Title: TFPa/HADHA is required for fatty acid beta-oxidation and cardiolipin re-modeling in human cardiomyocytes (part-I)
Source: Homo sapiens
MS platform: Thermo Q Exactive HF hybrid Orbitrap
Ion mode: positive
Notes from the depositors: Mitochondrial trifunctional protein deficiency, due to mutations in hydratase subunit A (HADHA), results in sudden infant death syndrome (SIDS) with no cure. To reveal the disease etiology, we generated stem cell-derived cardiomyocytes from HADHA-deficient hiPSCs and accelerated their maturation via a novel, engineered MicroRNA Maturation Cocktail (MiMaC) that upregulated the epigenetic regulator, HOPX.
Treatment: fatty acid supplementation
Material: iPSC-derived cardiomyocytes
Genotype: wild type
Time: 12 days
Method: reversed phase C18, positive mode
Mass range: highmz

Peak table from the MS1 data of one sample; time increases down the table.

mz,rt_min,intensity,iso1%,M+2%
1644.1064,4.99,1.4e5,-,-
1914.8614,4.99,1.4e5,112,-
1431.0286,4.99,1.4e5,-,-
1986.3756,4.99,1.4e5,73,-
1989.8777,4.99,1.3e5,-,-
1968.8902,4.99,1.3e5,-,-
1969.3850,4.99,1.2e5,-,-
1203.3316,4.99,1.2e5,118,-
1616.0636,4.99,1.2e5,-,-
1671.1327,4.99,1.2e5,-,-
1905.3510,4.99,1.1e5,132,-
1604.5996,4.99,1.1e5,-,-
1990.8509,4.99,1.1e5,-,-
1988.8498,4.99,1.0e5,-,-
1210.8551,4.99,5.5e4,-,-
1595.6136,5.00,3.1e5,52,48
1927.8814,5.00,2.8e5,51,-
1546.5819,5.00,2.8e5,75,-
1472.0658,5.00,2.7e5,-,-
1579.1551,5.00,2.7e5,167,-
1939.8705,5.00,2.3e5,130,-
1961.4032,5.00,2.1e5,-,-
1586.0819,5.00,1.7e5,-,-
1603.0826,5.00,1.7e5,-,-
1594.6123,5.00,1.5e5,-,-
1987.8716,5.00,1.4e5,-,-
1918.8522,5.00,1.3e5,-,-
1616.6108,5.00,1.1e5,-,-
1460.0656,5.01,2.9e5,75,-
1582.6086,5.01,2.8e5,186,-
1959.9040,5.01,2.3e5,89,-
1971.8949,5.01,1.8e5,-,-
1976.3606,5.01,1.7e5,73,-
1602.0552,5.01,1.5e5,-,-
1941.3558,5.01,1.4e5,-,-
1613.0923,5.01,1.4e5,-,-
1979.3521,5.01,1.3e5,-,-
1977.8470,5.01,1.3e5,-,-
1642.1689,5.01,1.3e5,-,-
1985.8782,5.01,1.2e5,-,-
1606.6015,5.01,1.2e5,139,-
1495.0606,5.01,1.1e5,-,-
1497.0663,5.01,9.7e4,-,-
1200.3629,5.01,8.8e4,-,-
1228.8358,5.01,8.7e4,-,-
1993.3462,5.01,8.3e4,-,-
1618.6204,5.01,7.4e4,-,-
1994.8597,5.01,5.7e4,-,-
1651.0772,5.02,2.0e5,99,65
1695.1466,5.02,3.2e5,83,60
1625.0794,5.02,9.4e4,-,-
1596.0811,5.03,3.6e5,-,-
1648.1435,5.03,1.5e5,-,-
1670.1232,5.03,1.4e5,-,-
1778.1499,5.03,9.5e4,-,-
1611.5824,5.03,7.7e4,-,-
1281.8026,5.03,7.1e4,-,-
1991.3412,5.03,6.7e4,-,-
1997.8421,5.03,6.6e4,-,-
1917.3428,5.03,5.6e4,-,-
1476.1315,5.04,2.9e5,78,-
1486.0935,5.04,2.3e5,-,-
1559.5963,5.04,2.0e5,-,-
1699.0733,5.04,1.9e5,101,-
1456.0399,5.04,1.8e5,90,-
1579.5688,5.04,1.2e5,-,-
1303.7885,5.04,1.2e5,-,-
1561.5827,5.04,1.2e5,-,-
1975.3458,5.04,1.1e5,-,-
1571.5646,5.04,1.0e5,-,-
1451.1229,5.04,1.0e5,-,-
1297.8353,5.04,9.1e4,92,-
1972.3499,5.04,8.1e4,-,-
1610.0634,5.04,6.5e4,-,-
1625.5837,5.04,5.5e4,-,-
1576.5807,5.05,1.1e5,-,-
1598.0146,5.05,1.1e5,-,-
1988.3571,5.05,1.0e5,-,-
1939.8508,5.05,1.0e5,-,-
1969.8361,5.05,9.2e4,127,-
1525.3128,5.05,7.7e4,-,-
1953.8687,5.06,2.0e5,114,-
1933.8511,5.06,1.7e5,130,-
1565.5762,5.06,1.5e5,-,-
1969.3511,5.06,1.2e5,99,-
1925.3482,5.06,1.0e5,-,-
1908.8503,5.06,9.9e4,-,-
1911.8360,5.06,8.5e4,176,-
1997.3515,5.06,8.1e4,82,83
1459.1307,5.07,3.3e5,55,-
1474.0850,5.07,3.2e5,-,-
1574.5765,5.07,2.1e5,-,-
1943.3628,5.07,2.0e5,110,-
1942.8721,5.07,1.8e5,118,-
1966.8590,5.07,1.6e5,-,-
1949.8612,5.07,1.4e5,107,-
1963.3565,5.07,1.3e5,-,-
1968.8631,5.07,1.3e5,-,-
1932.3544,5.07,1.3e5,124,-
1950.3492,5.07,1.3e5,102,-
